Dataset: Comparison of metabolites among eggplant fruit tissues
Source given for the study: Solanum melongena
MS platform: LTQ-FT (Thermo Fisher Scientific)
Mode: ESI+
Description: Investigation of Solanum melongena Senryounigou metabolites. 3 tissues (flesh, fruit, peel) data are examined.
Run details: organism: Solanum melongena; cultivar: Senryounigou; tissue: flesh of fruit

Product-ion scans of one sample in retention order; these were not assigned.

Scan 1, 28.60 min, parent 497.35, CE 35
|| M/Z || Height ||
|| 184.07 || 39 ||
|| 478.37 || 100 ||
|| 479.41 || 24 ||

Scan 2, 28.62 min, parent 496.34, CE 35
|| M/Z || Height ||
|| 184.11 || 33 ||
|| 478.43 || 100 ||
|| 479.54 || 17 ||

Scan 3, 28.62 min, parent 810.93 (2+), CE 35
|| M/Z || Height ||
|| 665.88 || 21 ||
|| 666.61 || 22 ||
|| 679.83 || 65 ||
|| 680.54 || 54 ||
|| 722.68 || 36 ||
|| 723.57 || 10 ||
|| 727.69 || 17 ||
|| 736.37 || 100 ||
|| 737.11 || 89 ||
|| 788.15 || 29 ||
|| 1164.65 || 31 ||
|| 1165.61 || 24 ||
|| 1221.53 || 11 ||
|| 1222.49 || 11 ||

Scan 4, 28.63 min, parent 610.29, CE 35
|| M/Z || Height ||
|| 195.09 || 15 ||
|| 236.17 || 10 ||
|| 365.13 || 14 ||
|| 366.25 || 4 ||
|| 368.27 || 12 ||
|| 397.27 || 100 ||
|| 398.31 || 25 ||
|| 436.17 || 12 ||
|| 448.26 || 98 ||
|| 449.23 || 25 ||
|| 450.30 || 4 ||
|| 577.37 || 24 ||
|| 578.34 || 9 ||
|| 592.29 || 3 ||

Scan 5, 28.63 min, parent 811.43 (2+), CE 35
|| M/Z || Height ||
|| 666.15 || 24 ||
|| 680.05 || 83 ||
|| 681.07 || 28 ||
|| 722.65 || 26 ||
|| 736.39 || 100 ||
|| 737.08 || 100 ||
|| 788.14 || 27 ||
|| 792.99 || 10 ||
|| 793.81 || 9 ||
|| 1065.49 || 13 ||
|| 1066.56 || 11 ||
|| 1164.59 || 32 ||
|| 1165.62 || 18 ||
|| 1221.60 || 12 ||

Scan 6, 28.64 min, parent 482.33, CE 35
|| M/Z || Height ||
|| 310.47 || 4 ||
|| 341.35 || 86 ||
|| 342.50 || 13 ||
|| 420.86 || 5 ||
|| 421.48 || 4 ||
|| 464.21 || 100 ||
|| 465.32 || 17 ||

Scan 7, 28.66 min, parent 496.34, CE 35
|| M/Z || Height ||
|| 184.09 || 47 ||
|| 478.40 || 100 ||
|| 479.52 || 20 ||

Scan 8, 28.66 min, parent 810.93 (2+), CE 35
|| M/Z || Height ||
|| 666.06 || 27 ||
|| 680.10 || 98 ||
|| 681.15 || 20 ||
|| 722.62 || 26 ||
|| 736.39 || 84 ||
|| 737.23 || 100 ||
|| 787.94 || 15 ||
|| 788.54 || 16 ||
|| 793.64 || 11 ||
|| 1065.51 || 15 ||
|| 1164.63 || 32 ||
|| 1165.55 || 19 ||
|| 1221.64 || 15 ||
|| 1222.65 || 12 ||

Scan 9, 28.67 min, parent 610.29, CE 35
|| M/Z || Height ||
|| 195.20 || 19 ||
|| 236.19 || 8 ||
|| 365.28 || 12 ||
|| 368.33 || 7 ||
|| 397.23 || 100 ||
|| 398.24 || 20 ||
|| 399.32 || 5 ||
|| 434.32 || 5 ||
|| 436.22 || 11 ||
|| 448.26 || 93 ||
|| 449.30 || 22 ||
|| 450.38 || 4 ||
|| 577.37 || 19 ||
|| 578.27 || 5 ||

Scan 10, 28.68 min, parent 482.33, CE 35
|| M/Z || Height ||
|| 310.50 || 4 ||
|| 341.34 || 77 ||
|| 342.33 || 17 ||
|| 421.26 || 10 ||
|| 463.56 || 4 ||
|| 464.20 || 100 ||
|| 465.28 || 22 ||

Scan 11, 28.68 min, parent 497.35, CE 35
|| M/Z || Height ||
|| 184.11 || 40 ||
|| 478.46 || 100 ||
|| 479.40 || 24 ||
|| 480.44 || 3 ||

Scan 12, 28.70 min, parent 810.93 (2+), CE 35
|| M/Z || Height ||
|| 665.83 || 9 ||
|| 666.61 || 12 ||
|| 680.11 || 58 ||
|| 680.98 || 13 ||
|| 722.63 || 19 ||
|| 736.66 || 100 ||
|| 737.58 || 21 ||
|| 788.15 || 17 ||
|| 1065.51 || 8 ||
|| 1066.52 || 6 ||
|| 1164.63 || 19 ||
|| 1165.62 || 14 ||
|| 1221.63 || 7 ||
|| 1222.73 || 6 ||

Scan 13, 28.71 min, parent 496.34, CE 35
|| M/Z || Height ||
|| 184.13 || 42 ||
|| 478.37 || 100 ||
|| 479.43 || 22 ||

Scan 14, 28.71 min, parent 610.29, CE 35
|| M/Z || Height ||
|| 195.13 || 14 ||
|| 224.22 || 5 ||
|| 236.22 || 7 ||
|| 365.23 || 15 ||
|| 366.35 || 5 ||
|| 368.38 || 10 ||
|| 397.29 || 100 ||
|| 398.32 || 22 ||
|| 436.27 || 15 ||
|| 448.30 || 99 ||
|| 449.28 || 21 ||
|| 450.28 || 5 ||
|| 577.28 || 25 ||
|| 578.27 || 9 ||

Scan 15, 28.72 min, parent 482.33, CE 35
|| M/Z || Height ||
|| 341.38 || 77 ||
|| 342.42 || 10 ||
|| 421.37 || 5 ||
|| 464.24 || 100 ||
|| 465.27 || 13 ||

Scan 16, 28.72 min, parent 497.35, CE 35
|| M/Z || Height ||
|| 184.16 || 36 ||
|| 478.39 || 100 ||
|| 479.41 || 23 ||
|| 480.47 || 5 ||

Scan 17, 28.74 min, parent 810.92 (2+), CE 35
|| M/Z || Height ||
|| 666.12 || 19 ||
|| 680.08 || 49 ||
|| 681.08 || 9 ||
|| 722.35 || 8 ||
|| 723.08 || 9 ||
|| 736.64 || 100 ||
|| 737.58 || 19 ||
|| 788.14 || 14 ||
|| 793.21 || 8 ||
|| 1065.57 || 9 ||
|| 1164.65 || 16 ||
|| 1165.56 || 11 ||
|| 1221.54 || 10 ||
|| 1222.57 || 7 ||

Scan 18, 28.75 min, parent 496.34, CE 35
|| M/Z || Height ||
|| 184.06 || 39 ||
|| 478.38 || 100 ||
|| 479.34 || 23 ||

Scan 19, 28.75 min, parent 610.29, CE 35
|| M/Z || Height ||
|| 174.23 || 4 ||
|| 195.15 || 15 ||
|| 236.23 || 7 ||
|| 365.20 || 12 ||
|| 366.25 || 6 ||
|| 368.34 || 9 ||
|| 396.32 || 4 ||
|| 397.30 || 93 ||
|| 398.31 || 26 ||
|| 436.21 || 14 ||
|| 448.25 || 100 ||
|| 449.27 || 23 ||
|| 577.34 || 20 ||
|| 578.32 || 10 ||

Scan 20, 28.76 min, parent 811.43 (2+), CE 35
|| M/Z || Height ||
|| 665.81 || 13 ||
|| 666.56 || 11 ||
|| 680.08 || 57 ||
|| 681.08 || 14 ||
|| 722.70 || 21 ||
|| 727.77 || 6 ||
|| 736.65 || 100 ||
|| 737.64 || 20 ||
|| 788.14 || 20 ||
|| 793.60 || 7 ||
|| 1065.58 || 11 ||
|| 1164.55 || 14 ||
|| 1165.62 || 12 ||
|| 1221.63 || 10 ||

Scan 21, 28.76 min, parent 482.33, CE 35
|| M/Z || Height ||
|| 341.36 || 74 ||
|| 342.45 || 9 ||
|| 421.28 || 9 ||
|| 464.20 || 100 ||
|| 465.28 || 14 ||

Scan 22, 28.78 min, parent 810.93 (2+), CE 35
|| M/Z || Height ||
|| 665.83 || 8 ||
|| 666.63 || 11 ||
|| 680.08 || 64 ||
|| 681.02 || 13 ||
|| 722.39 || 10 ||
|| 723.04 || 12 ||
|| 736.66 || 100 ||
|| 737.57 || 19 ||
|| 788.16 || 16 ||
|| 793.80 || 8 ||
|| 1065.49 || 8 ||
|| 1164.59 || 20 ||
|| 1165.58 || 13 ||
|| 1222.61 || 6 ||

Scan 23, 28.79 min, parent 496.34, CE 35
|| M/Z || Height ||
|| 184.20 || 38 ||
|| 478.37 || 100 ||
|| 479.48 || 21 ||

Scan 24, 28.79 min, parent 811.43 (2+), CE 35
|| M/Z || Height ||
|| 666.08 || 23 ||
|| 680.13 || 99 ||
|| 681.13 || 20 ||
|| 722.42 || 14 ||
|| 723.08 || 17 ||
|| 736.37 || 90 ||
|| 737.09 || 100 ||
|| 738.15 || 10 ||
|| 788.17 || 27 ||
|| 793.77 || 12 ||
|| 1065.60 || 12 ||
|| 1164.58 || 30 ||
|| 1165.57 || 17 ||
|| 1221.59 || 10 ||

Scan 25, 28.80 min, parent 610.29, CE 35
|| M/Z || Height ||
|| 195.12 || 20 ||
|| 236.18 || 8 ||
|| 365.29 || 13 ||
|| 366.27 || 6 ||
|| 368.23 || 11 ||
|| 396.60 || 9 ||
|| 397.29 || 100 ||
|| 398.25 || 24 ||
|| 436.23 || 11 ||
|| 448.21 || 98 ||
|| 449.23 || 25 ||
|| 450.35 || 4 ||
|| 577.35 || 24 ||
|| 578.37 || 9 ||

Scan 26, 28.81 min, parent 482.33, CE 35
|| M/Z || Height ||
|| 341.36 || 71 ||
|| 342.48 || 12 ||
|| 421.37 || 7 ||
|| 464.20 || 100 ||
|| 465.27 || 13 ||

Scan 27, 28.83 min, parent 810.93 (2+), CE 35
|| M/Z || Height ||
|| 665.80 || 10 ||
|| 666.62 || 10 ||
|| 680.07 || 60 ||
|| 681.06 || 14 ||
|| 722.66 || 23 ||
|| 727.57 || 8 ||
|| 736.64 || 100 ||
|| 737.58 || 26 ||
|| 787.86 || 12 ||
|| 788.70 || 10 ||
|| 1065.47 || 10 ||
|| 1164.56 || 21 ||
|| 1165.59 || 14 ||
|| 1221.56 || 8 ||

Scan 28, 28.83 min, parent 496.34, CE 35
|| M/Z || Height ||
|| 184.11 || 45 ||
|| 478.38 || 100 ||
|| 479.41 || 26 ||

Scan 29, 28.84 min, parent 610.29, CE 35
|| M/Z || Height ||
|| 195.13 || 14 ||
|| 236.29 || 7 ||
|| 365.27 || 9 ||
|| 366.32 || 3 ||
|| 368.24 || 8 ||
|| 397.25 || 100 ||
|| 398.27 || 25 ||
|| 436.17 || 14 ||
|| 448.23 || 95 ||
|| 449.28 || 23 ||
|| 450.32 || 4 ||
|| 577.38 || 21 ||
|| 578.35 || 7 ||
|| 592.31 || 4 ||

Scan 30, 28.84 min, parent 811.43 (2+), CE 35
|| M/Z || Height ||
|| 666.12 || 19 ||
|| 680.13 || 61 ||
|| 681.12 || 9 ||
|| 722.58 || 15 ||
|| 728.07 || 6 ||
|| 736.68 || 100 ||
|| 737.46 || 15 ||
|| 738.08 || 8 ||
|| 788.24 || 13 ||
|| 793.20 || 7 ||
|| 1065.51 || 8 ||
|| 1164.54 || 18 ||
|| 1165.52 || 11 ||
|| 1221.74 || 6 ||

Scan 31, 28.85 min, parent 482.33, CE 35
|| M/Z || Height ||
|| 341.38 || 80 ||
|| 342.43 || 15 ||
|| 421.26 || 7 ||
|| 464.23 || 100 ||
|| 465.31 || 16 ||

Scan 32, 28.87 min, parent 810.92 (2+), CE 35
|| M/Z || Height ||
|| 666.15 || 16 ||
|| 680.03 || 58 ||
|| 680.95 || 8 ||
|| 722.64 || 14 ||
|| 727.56 || 6 ||
|| 736.64 || 100 ||
|| 737.56 || 18 ||
|| 788.15 || 13 ||
|| 793.16 || 7 ||
|| 1065.51 || 8 ||
|| 1164.58 || 18 ||
|| 1165.59 || 12 ||
|| 1221.63 || 8 ||
|| 1222.69 || 6 ||

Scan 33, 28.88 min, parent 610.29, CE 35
|| M/Z || Height ||
|| 195.07 || 13 ||
|| 236.33 || 8 ||
|| 365.24 || 12 ||
|| 366.27 || 4 ||
|| 368.29 || 11 ||
|| 397.25 || 100 ||
|| 398.40 || 23 ||
|| 399.46 || 3 ||
|| 436.31 || 13 ||
|| 448.31 || 93 ||
|| 449.34 || 18 ||
|| 577.30 || 22 ||
|| 578.40 || 6 ||
|| 592.39 || 4 ||

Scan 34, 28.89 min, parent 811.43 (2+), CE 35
|| M/Z || Height ||
|| 665.87 || 10 ||
|| 666.68 || 6 ||
|| 680.10 || 59 ||
|| 681.15 || 12 ||
|| 722.59 || 13 ||
|| 727.78 || 6 ||
|| 736.66 || 100 ||
|| 737.57 || 20 ||
|| 787.87 || 6 ||
|| 788.70 || 11 ||
|| 1065.64 || 7 ||
|| 1164.54 || 18 ||
|| 1165.53 || 10 ||
|| 1221.67 || 8 ||

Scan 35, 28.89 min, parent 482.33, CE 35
|| M/Z || Height ||
|| 310.34 || 3 ||
|| 341.40 || 79 ||
|| 342.36 || 14 ||
|| 421.28 || 7 ||
|| 464.24 || 100 ||
|| 465.27 || 20 ||

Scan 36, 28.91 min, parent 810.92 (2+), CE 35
|| M/Z || Height ||
|| 665.83 || 19 ||
|| 666.64 || 16 ||
|| 680.10 || 100 ||
|| 681.15 || 16 ||
|| 722.63 || 21 ||
|| 736.35 || 89 ||
|| 737.10 || 91 ||
|| 787.87 || 16 ||
|| 788.68 || 19 ||
|| 793.41 || 14 ||
|| 1065.50 || 13 ||
|| 1164.63 || 29 ||
|| 1165.62 || 16 ||
|| 1221.59 || 15 ||

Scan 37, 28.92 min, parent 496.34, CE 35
|| M/Z || Height ||
|| 184.20 || 41 ||
|| 478.36 || 100 ||
|| 479.44 || 24 ||

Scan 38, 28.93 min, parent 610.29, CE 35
|| M/Z || Height ||
|| 195.14 || 14 ||
|| 236.20 || 8 ||
|| 365.19 || 10 ||
|| 366.39 || 3 ||
|| 368.39 || 9 ||
|| 397.25 || 100 ||
|| 398.34 || 28 ||
|| 436.20 || 14 ||
|| 448.25 || 93 ||
|| 449.30 || 27 ||
|| 577.27 || 23 ||
|| 578.23 || 8 ||
|| 591.35 || 4 ||
|| 592.35 || 4 ||

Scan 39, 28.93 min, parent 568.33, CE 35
|| M/Z || Height ||
|| 184.17 || 100 ||
|| 239.20 || 3 ||
|| 258.21 || 3 ||
|| 383.14 || 3 ||
|| 394.36 || 6 ||
|| 408.58 || 4 ||
|| 412.31 || 22 ||
|| 505.29 || 5 ||
|| 533.40 || 13 ||
|| 534.36 || 17 ||
|| 541.43 || 16 ||
|| 550.32 || 15 ||
|| 551.31 || 5 ||

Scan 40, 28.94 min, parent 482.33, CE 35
|| M/Z || Height ||
|| 341.37 || 78 ||
|| 342.40 || 14 ||
|| 421.09 || 7 ||
|| 464.14 || 100 ||
|| 465.20 || 14 ||

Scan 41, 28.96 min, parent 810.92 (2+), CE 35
|| M/Z || Height ||
|| 666.11 || 19 ||
|| 667.02 || 5 ||
|| 679.86 || 29 ||
|| 680.58 || 38 ||
|| 722.61 || 16 ||
|| 736.63 || 100 ||
|| 737.60 || 22 ||
|| 788.15 || 15 ||
|| 788.99 || 7 ||
|| 793.25 || 7 ||
|| 1065.64 || 8 ||
|| 1164.56 || 20 ||
|| 1165.65 || 10 ||
|| 1221.62 || 10 ||

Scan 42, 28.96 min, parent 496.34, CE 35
|| M/Z || Height ||
|| 184.12 || 44 ||
|| 478.38 || 100 ||
|| 479.38 || 22 ||

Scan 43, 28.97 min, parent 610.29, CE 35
|| M/Z || Height ||
|| 195.10 || 17 ||
|| 236.25 || 8 ||
|| 365.25 || 10 ||
|| 366.21 || 4 ||
|| 368.32 || 6 ||
|| 397.19 || 87 ||
|| 398.37 || 20 ||
|| 436.32 || 8 ||
|| 448.27 || 100 ||
|| 449.33 || 26 ||
|| 577.28 || 27 ||
|| 578.24 || 7 ||
|| 591.42 || 5 ||
|| 592.42 || 5 ||

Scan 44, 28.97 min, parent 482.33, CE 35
|| M/Z || Height ||
|| 341.40 || 67 ||
|| 342.48 || 16 ||
|| 421.36 || 4 ||
|| 464.26 || 100 ||
|| 465.30 || 17 ||

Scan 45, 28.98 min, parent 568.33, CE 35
|| M/Z || Height ||
|| 184.07 || 100 ||
|| 337.38 || 5 ||
|| 412.25 || 18 ||
|| 420.16 || 5 ||
|| 450.48 || 6 ||
|| 487.48 || 8 ||
|| 513.84 || 4 ||
|| 532.64 || 13 ||
|| 533.31 || 14 ||
|| 534.43 || 13 ||
|| 539.47 || 13 ||
|| 541.39 || 39 ||
|| 549.78 || 8 ||
|| 550.39 || 23 ||

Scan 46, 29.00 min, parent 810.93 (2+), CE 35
|| M/Z || Height ||
|| 665.86 || 16 ||
|| 666.68 || 13 ||
|| 680.08 || 91 ||
|| 681.07 || 17 ||
|| 722.51 || 17 ||
|| 723.19 || 12 ||
|| 736.35 || 94 ||
|| 737.08 || 100 ||
|| 788.15 || 25 ||
|| 793.64 || 10 ||
|| 1065.51 || 15 ||
|| 1164.63 || 30 ||
|| 1165.66 || 16 ||
|| 1221.64 || 15 ||

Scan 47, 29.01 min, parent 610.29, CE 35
|| M/Z || Height ||
|| 195.09 || 18 ||
|| 236.22 || 8 ||
|| 365.20 || 15 ||
|| 366.32 || 6 ||
|| 368.29 || 12 ||
|| 397.22 || 97 ||
|| 398.33 || 28 ||
|| 436.19 || 16 ||
|| 448.26 || 100 ||
|| 449.24 || 23 ||
|| 450.27 || 3 ||
|| 577.27 || 23 ||
|| 578.39 || 11 ||
|| 591.33 || 4 ||

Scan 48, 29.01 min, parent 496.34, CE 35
|| M/Z || Height ||
|| 184.13 || 43 ||
|| 478.40 || 100 ||
|| 479.52 || 20 ||

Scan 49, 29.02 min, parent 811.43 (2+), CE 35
|| M/Z || Height ||
|| 665.89 || 13 ||
|| 666.61 || 6 ||
|| 680.09 || 53 ||
|| 681.04 || 11 ||
|| 722.55 || 12 ||
|| 736.65 || 100 ||
|| 737.54 || 16 ||
|| 788.14 || 14 ||
|| 789.01 || 6 ||
|| 793.84 || 7 ||
|| 1065.50 || 7 ||
|| 1164.59 || 16 ||
|| 1165.76 || 10 ||
|| 1221.54 || 9 ||

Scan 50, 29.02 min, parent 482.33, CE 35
|| M/Z || Height ||
|| 310.50 || 3 ||
|| 341.37 || 84 ||
|| 342.51 || 13 ||
|| 421.17 || 7 ||
|| 464.24 || 100 ||
|| 465.32 || 20 ||

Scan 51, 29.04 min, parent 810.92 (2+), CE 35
|| M/Z || Height ||
|| 666.15 || 17 ||
|| 680.08 || 71 ||
|| 681.12 || 11 ||
|| 722.66 || 14 ||
|| 727.83 || 6 ||
|| 736.65 || 100 ||
|| 737.61 || 22 ||
|| 788.19 || 11 ||
|| 793.60 || 6 ||
|| 1065.55 || 9 ||
|| 1066.58 || 7 ||
|| 1164.63 || 18 ||
|| 1165.63 || 12 ||
|| 1221.57 || 10 ||

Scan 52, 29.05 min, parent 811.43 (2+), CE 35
|| M/Z || Height ||
|| 665.87 || 11 ||
|| 666.53 || 10 ||
|| 680.09 || 55 ||
|| 681.12 || 11 ||
|| 722.70 || 17 ||
|| 736.66 || 100 ||
|| 737.56 || 20 ||
|| 788.18 || 17 ||
|| 793.45 || 6 ||
|| 1065.59 || 9 ||
|| 1066.56 || 6 ||
|| 1164.55 || 17 ||
|| 1165.61 || 12 ||
|| 1221.68 || 8 ||

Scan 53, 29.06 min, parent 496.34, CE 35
|| M/Z || Height ||
|| 184.17 || 38 ||
|| 478.40 || 100 ||
|| 479.39 || 21 ||

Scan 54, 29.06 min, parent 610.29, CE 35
|| M/Z || Height ||
|| 174.18 || 4 ||
|| 195.14 || 15 ||
|| 236.27 || 8 ||
|| 365.21 || 16 ||
|| 366.28 || 4 ||
|| 368.26 || 9 ||
|| 397.26 || 100 ||
|| 398.34 || 22 ||
|| 436.18 || 14 ||
|| 448.28 || 95 ||
|| 449.29 || 24 ||
|| 450.16 || 5 ||
|| 577.33 || 24 ||
|| 578.33 || 8 ||

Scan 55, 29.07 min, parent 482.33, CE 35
|| M/Z || Height ||
|| 341.38 || 68 ||
|| 342.46 || 11 ||
|| 421.26 || 6 ||
|| 464.21 || 100 ||
|| 465.23 || 14 ||

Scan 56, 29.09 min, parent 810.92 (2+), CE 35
|| M/Z || Height ||
|| 666.13 || 27 ||
|| 680.05 || 86 ||
|| 681.07 || 21 ||
|| 722.62 || 28 ||
|| 727.76 || 10 ||
|| 736.48 || 100 ||
|| 737.18 || 87 ||
|| 787.86 || 16 ||
|| 788.60 || 20 ||
|| 793.27 || 15 ||
|| 1065.57 || 11 ||
|| 1164.62 || 34 ||
|| 1165.61 || 19 ||
|| 1221.59 || 15 ||

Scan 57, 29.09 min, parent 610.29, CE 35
|| M/Z || Height ||
|| 195.14 || 14 ||
|| 236.26 || 7 ||
|| 365.23 || 11 ||
|| 366.38 || 5 ||
|| 368.25 || 8 ||
|| 397.25 || 100 ||
|| 398.31 || 27 ||
|| 434.31 || 4 ||
|| 436.19 || 14 ||
|| 448.25 || 92 ||
|| 449.31 || 24 ||
|| 450.41 || 4 ||
|| 577.40 || 27 ||
|| 578.39 || 8 ||

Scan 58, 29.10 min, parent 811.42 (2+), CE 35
|| M/Z || Height ||
|| 665.87 || 11 ||
|| 666.72 || 9 ||
|| 680.08 || 56 ||
|| 681.07 || 16 ||
|| 722.44 || 8 ||
|| 723.14 || 9 ||
|| 736.62 || 100 ||
|| 737.61 || 20 ||
|| 787.95 || 12 ||
|| 788.66 || 11 ||
|| 1065.56 || 8 ||
|| 1164.55 || 17 ||
|| 1165.55 || 9 ||
|| 1221.55 || 9 ||

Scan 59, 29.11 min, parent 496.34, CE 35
|| M/Z || Height ||
|| 184.20 || 37 ||
|| 478.37 || 100 ||
|| 479.53 || 24 ||

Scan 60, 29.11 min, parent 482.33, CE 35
|| M/Z || Height ||
|| 341.42 || 76 ||
|| 342.37 || 15 ||
|| 421.19 || 10 ||
|| 464.21 || 100 ||
|| 465.22 || 16 ||

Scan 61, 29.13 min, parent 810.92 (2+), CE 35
|| M/Z || Height ||
|| 666.07 || 25 ||
|| 679.88 || 63 ||
|| 680.55 || 51 ||
|| 722.64 || 24 ||
|| 736.40 || 96 ||
|| 737.06 || 100 ||
|| 788.13 || 28 ||
|| 793.29 || 12 ||
|| 994.60 || 9 ||
|| 1065.57 || 17 ||
|| 1164.55 || 36 ||
|| 1165.62 || 18 ||
|| 1221.63 || 12 ||
|| 1222.63 || 9 ||

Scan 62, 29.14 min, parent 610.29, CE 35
|| M/Z || Height ||
|| 195.10 || 14 ||
|| 236.34 || 8 ||
|| 365.28 || 11 ||
|| 366.32 || 4 ||
|| 368.26 || 12 ||
|| 397.25 || 100 ||
|| 398.26 || 22 ||
|| 436.28 || 12 ||
|| 437.33 || 4 ||
|| 448.30 || 91 ||
|| 449.31 || 24 ||
|| 450.36 || 4 ||
|| 577.33 || 21 ||
|| 578.34 || 6 ||

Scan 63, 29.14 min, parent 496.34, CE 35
|| M/Z || Height ||
|| 184.11 || 40 ||
|| 478.37 || 100 ||
|| 479.50 || 21 ||

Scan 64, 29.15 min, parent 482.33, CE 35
|| M/Z || Height ||
|| 341.37 || 74 ||
|| 342.47 || 10 ||
|| 421.29 || 5 ||
|| 464.23 || 100 ||
|| 465.23 || 15 ||

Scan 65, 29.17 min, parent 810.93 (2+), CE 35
|| M/Z || Height ||
|| 665.90 || 20 ||
|| 666.73 || 13 ||
|| 680.06 || 99 ||
|| 681.03 || 23 ||
|| 722.65 || 27 ||
|| 727.72 || 11 ||
|| 736.36 || 99 ||
|| 737.10 || 100 ||
|| 788.19 || 31 ||
|| 793.50 || 11 ||
|| 1065.53 || 16 ||
|| 1164.60 || 36 ||
|| 1165.60 || 21 ||
|| 1221.56 || 12 ||

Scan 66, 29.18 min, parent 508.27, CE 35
|| M/Z || Height ||
|| 269.18 || 6 ||
|| 293.30 || 10 ||
|| 331.34 || 6 ||
|| 349.32 || 21 ||
|| 367.32 || 100 ||
|| 368.37 || 24 ||
|| 374.33 || 7 ||
|| 392.27 || 27 ||
|| 429.29 || 6 ||
|| 430.34 || 4 ||
|| 447.33 || 9 ||
|| 472.23 || 7 ||
|| 474.13 || 6 ||
|| 490.22 || 30 ||

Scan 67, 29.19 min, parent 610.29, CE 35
|| M/Z || Height ||
|| 195.17 || 11 ||
|| 236.24 || 9 ||
|| 365.29 || 14 ||
|| 366.28 || 5 ||
|| 368.20 || 12 ||
|| 369.22 || 5 ||
|| 396.60 || 9 ||
|| 397.27 || 93 ||
|| 398.28 || 26 ||
|| 436.20 || 12 ||
|| 448.28 || 100 ||
|| 449.30 || 23 ||
|| 450.38 || 5 ||
|| 577.39 || 23 ||

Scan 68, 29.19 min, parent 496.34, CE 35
|| M/Z || Height ||
|| 184.11 || 43 ||
|| 478.40 || 100 ||
|| 479.49 || 22 ||

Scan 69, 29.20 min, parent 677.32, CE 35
|| M/Z || Height ||
|| 269.13 || 13 ||
|| 281.25 || 72 ||
|| 299.18 || 11 ||
|| 395.24 || 21 ||
|| 417.39 || 58 ||
|| 435.32 || 100 ||
|| 453.29 || 50 ||
|| 467.36 || 63 ||
|| 485.26 || 66 ||
|| 609.31 || 26 ||
|| 627.19 || 49 ||
|| 641.33 || 28 ||
|| 645.32 || 87 ||
|| 659.10 || 70 ||

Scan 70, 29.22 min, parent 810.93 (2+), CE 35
|| M/Z || Height ||
|| 666.20 || 32 ||
|| 679.82 || 60 ||
|| 680.58 || 64 ||
|| 722.66 || 23 ||
|| 736.37 || 98 ||
|| 737.09 || 100 ||
|| 787.96 || 19 ||
|| 788.65 || 16 ||
|| 793.23 || 14 ||
|| 1065.58 || 19 ||
|| 1164.61 || 31 ||
|| 1165.62 || 20 ||
|| 1221.60 || 16 ||
|| 1222.61 || 10 ||

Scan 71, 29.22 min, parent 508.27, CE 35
|| M/Z || Height ||
|| 222.28 || 16 ||
|| 269.39 || 19 ||
|| 293.44 || 13 ||
|| 331.35 || 16 ||
|| 349.39 || 52 ||
|| 367.40 || 100 ||
|| 368.35 || 12 ||
|| 374.28 || 14 ||
|| 392.29 || 49 ||
|| 447.29 || 19 ||
|| 472.05 || 28 ||
|| 474.19 || 17 ||
|| 489.98 || 55 ||
|| 490.83 || 9 ||

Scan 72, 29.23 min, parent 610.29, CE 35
|| M/Z || Height ||
|| 195.14 || 16 ||
|| 236.27 || 7 ||
|| 365.32 || 9 ||
|| 366.32 || 5 ||
|| 368.16 || 10 ||
|| 397.24 || 98 ||
|| 398.30 || 27 ||
|| 399.30 || 3 ||
|| 436.20 || 12 ||
|| 448.23 || 100 ||
|| 449.32 || 24 ||
|| 450.35 || 4 ||
|| 577.38 || 23 ||
|| 578.36 || 8 ||

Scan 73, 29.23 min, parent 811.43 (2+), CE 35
|| M/Z || Height ||
|| 665.87 || 8 ||
|| 666.58 || 10 ||
|| 680.12 || 58 ||
|| 681.25 || 10 ||
|| 722.44 || 7 ||
|| 723.16 || 10 ||
|| 736.64 || 100 ||
|| 737.62 || 20 ||
|| 788.15 || 16 ||
|| 793.27 || 7 ||
|| 1065.56 || 10 ||
|| 1164.55 || 17 ||
|| 1165.56 || 12 ||
|| 1221.58 || 8 ||

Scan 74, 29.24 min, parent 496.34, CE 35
|| M/Z || Height ||
|| 184.14 || 43 ||
|| 185.23 || 4 ||
|| 478.48 || 100 ||
|| 479.40 || 24 ||

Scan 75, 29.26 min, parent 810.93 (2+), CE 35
|| M/Z || Height ||
|| 666.20 || 18 ||
|| 680.04 || 63 ||
|| 680.93 || 7 ||
|| 722.79 || 20 ||
|| 736.61 || 100 ||
|| 737.56 || 16 ||
|| 788.12 || 15 ||
|| 793.20 || 10 ||
|| 1065.65 || 10 ||
|| 1164.62 || 20 ||
|| 1165.63 || 10 ||
|| 1166.66 || 7 ||
|| 1221.62 || 12 ||
|| 1222.60 || 10 ||

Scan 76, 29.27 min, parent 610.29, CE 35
|| M/Z || Height ||
|| 195.12 || 17 ||
|| 224.19 || 4 ||
|| 236.27 || 5 ||
|| 365.26 || 13 ||
|| 368.25 || 9 ||
|| 396.30 || 4 ||
|| 397.31 || 100 ||
|| 398.30 || 21 ||
|| 436.28 || 12 ||
|| 448.23 || 95 ||
|| 449.22 || 27 ||
|| 450.27 || 4 ||
|| 577.34 || 24 ||
|| 578.49 || 7 ||

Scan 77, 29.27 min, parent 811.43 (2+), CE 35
|| M/Z || Height ||
|| 666.13 || 18 ||
|| 680.15 || 60 ||
|| 681.12 || 13 ||
|| 722.63 || 17 ||
|| 727.79 || 7 ||
|| 736.67 || 100 ||
|| 737.57 || 21 ||
|| 788.14 || 22 ||
|| 789.14 || 8 ||
|| 793.18 || 7 ||
|| 1065.52 || 10 ||
|| 1164.59 || 21 ||
|| 1165.63 || 11 ||
|| 1221.60 || 8 ||

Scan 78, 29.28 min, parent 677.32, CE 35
|| M/Z || Height ||
|| 269.13 || 30 ||
|| 281.22 || 67 ||
|| 299.24 || 23 ||
|| 395.27 || 23 ||
|| 417.36 || 28 ||
|| 435.14 || 100 ||
|| 453.22 || 54 ||
|| 467.24 || 45 ||
|| 485.17 || 65 ||
|| 609.32 || 32 ||
|| 627.01 || 78 ||
|| 641.30 || 32 ||
|| 645.13 || 65 ||
|| 659.12 || 50 ||

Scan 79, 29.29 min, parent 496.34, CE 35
|| M/Z || Height ||
|| 184.20 || 42 ||
|| 478.39 || 100 ||
|| 479.41 || 26 ||

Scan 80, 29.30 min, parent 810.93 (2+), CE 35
|| M/Z || Height ||
|| 666.13 || 20 ||
|| 679.81 || 41 ||
|| 680.50 || 29 ||
|| 722.64 || 18 ||
|| 736.68 || 100 ||
|| 737.55 || 24 ||
|| 788.04 || 10 ||
|| 788.76 || 10 ||
|| 793.17 || 9 ||
|| 1065.56 || 7 ||
|| 1164.61 || 20 ||
|| 1165.56 || 11 ||
|| 1221.61 || 6 ||
|| 1222.72 || 7 ||

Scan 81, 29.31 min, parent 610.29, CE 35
|| M/Z || Height ||
|| 174.17 || 4 ||
|| 195.16 || 14 ||
|| 236.24 || 7 ||
|| 365.23 || 14 ||
|| 366.32 || 5 ||
|| 368.27 || 10 ||
|| 397.21 || 100 ||
|| 398.30 || 23 ||
|| 436.18 || 13 ||
|| 448.27 || 97 ||
|| 449.31 || 22 ||
|| 577.34 || 27 ||
|| 578.38 || 9 ||
|| 592.32 || 3 ||

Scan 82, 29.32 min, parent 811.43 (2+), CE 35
|| M/Z || Height ||
|| 666.12 || 16 ||
|| 680.10 || 58 ||
|| 681.11 || 12 ||
|| 722.38 || 7 ||
|| 723.21 || 9 ||
|| 736.63 || 100 ||
|| 737.59 || 22 ||
|| 788.21 || 18 ||
|| 793.21 || 9 ||
|| 1065.48 || 7 ||
|| 1164.58 || 16 ||
|| 1165.56 || 12 ||
|| 1221.62 || 7 ||
|| 1222.59 || 7 ||

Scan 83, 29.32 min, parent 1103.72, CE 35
|| M/Z || Height ||
|| 485.42 || 12 ||
|| 486.36 || 14 ||
|| 607.36 || 11 ||
|| 632.38 || 8 ||
|| 647.33 || 19 ||
|| 648.42 || 9 ||
|| 665.36 || 100 ||
|| 666.32 || 36 ||
|| 892.50 || 15 ||
|| 1043.43 || 36 ||
|| 1044.45 || 19 ||
|| 1045.47 || 12 ||
|| 1083.72 || 20 ||
|| 1084.71 || 10 ||

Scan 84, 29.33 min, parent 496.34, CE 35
|| M/Z || Height ||
|| 184.16 || 46 ||
|| 185.16 || 3 ||
|| 478.41 || 100 ||
|| 479.50 || 36 ||

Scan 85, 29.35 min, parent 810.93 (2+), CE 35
|| M/Z || Height ||
|| 666.14 || 37 ||
|| 679.82 || 60 ||
|| 680.57 || 53 ||
|| 722.64 || 23 ||
|| 736.36 || 100 ||
|| 737.10 || 92 ||
|| 738.04 || 9 ||
|| 788.13 || 29 ||
|| 793.66 || 11 ||
|| 1065.55 || 12 ||
|| 1164.56 || 34 ||
|| 1165.56 || 16 ||
|| 1221.61 || 20 ||
|| 1222.63 || 10 ||

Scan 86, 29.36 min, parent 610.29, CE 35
|| M/Z || Height ||
|| 195.03 || 17 ||
|| 236.19 || 8 ||
|| 365.23 || 12 ||
|| 366.28 || 6 ||
|| 368.36 || 9 ||
|| 396.39 || 8 ||
|| 397.30 || 100 ||
|| 398.33 || 24 ||
|| 399.37 || 5 ||
|| 436.24 || 14 ||
|| 448.30 || 99 ||
|| 449.27 || 26 ||
|| 577.30 || 24 ||
|| 578.37 || 6 ||

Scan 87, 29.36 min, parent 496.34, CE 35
|| M/Z || Height ||
|| 184.18 || 38 ||
|| 478.42 || 100 ||
|| 479.44 || 22 ||

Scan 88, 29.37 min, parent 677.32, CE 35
|| M/Z || Height ||
|| 281.30 || 30 ||
|| 377.30 || 20 ||
|| 407.21 || 29 ||
|| 417.28 || 20 ||
|| 435.17 || 100 ||
|| 453.09 || 34 ||
|| 467.39 || 58 ||
|| 485.36 || 84 ||
|| 605.39 || 22 ||
|| 627.03 || 27 ||
|| 629.12 || 22 ||
|| 645.26 || 72 ||
|| 658.72 || 25 ||
|| 659.39 || 65 ||

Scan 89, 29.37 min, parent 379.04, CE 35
|| M/Z || Height ||
|| 310.00 || 100 ||
|| 311.07 || 15 ||
|| 312.02 || 28 ||

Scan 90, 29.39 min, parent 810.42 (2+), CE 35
|| M/Z || Height ||
|| 666.08 || 22 ||
|| 680.13 || 64 ||
|| 680.97 || 7 ||
|| 722.59 || 14 ||
|| 736.66 || 100 ||
|| 737.62 || 19 ||
|| 788.19 || 18 ||
|| 793.40 || 9 ||
|| 994.58 || 6 ||
|| 1065.51 || 9 ||
|| 1164.67 || 16 ||
|| 1165.63 || 12 ||
|| 1221.62 || 9 ||
|| 1222.53 || 8 ||

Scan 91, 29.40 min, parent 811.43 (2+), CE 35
|| M/Z || Height ||
|| 666.17 || 19 ||
|| 680.11 || 55 ||
|| 681.09 || 13 ||
|| 722.66 || 17 ||
|| 727.82 || 7 ||
|| 736.65 || 100 ||
|| 737.55 || 18 ||
|| 788.16 || 14 ||
|| 793.69 || 9 ||
|| 1065.53 || 9 ||
|| 1164.56 || 17 ||
|| 1165.63 || 11 ||
|| 1221.60 || 7 ||
|| 1222.60 || 6 ||
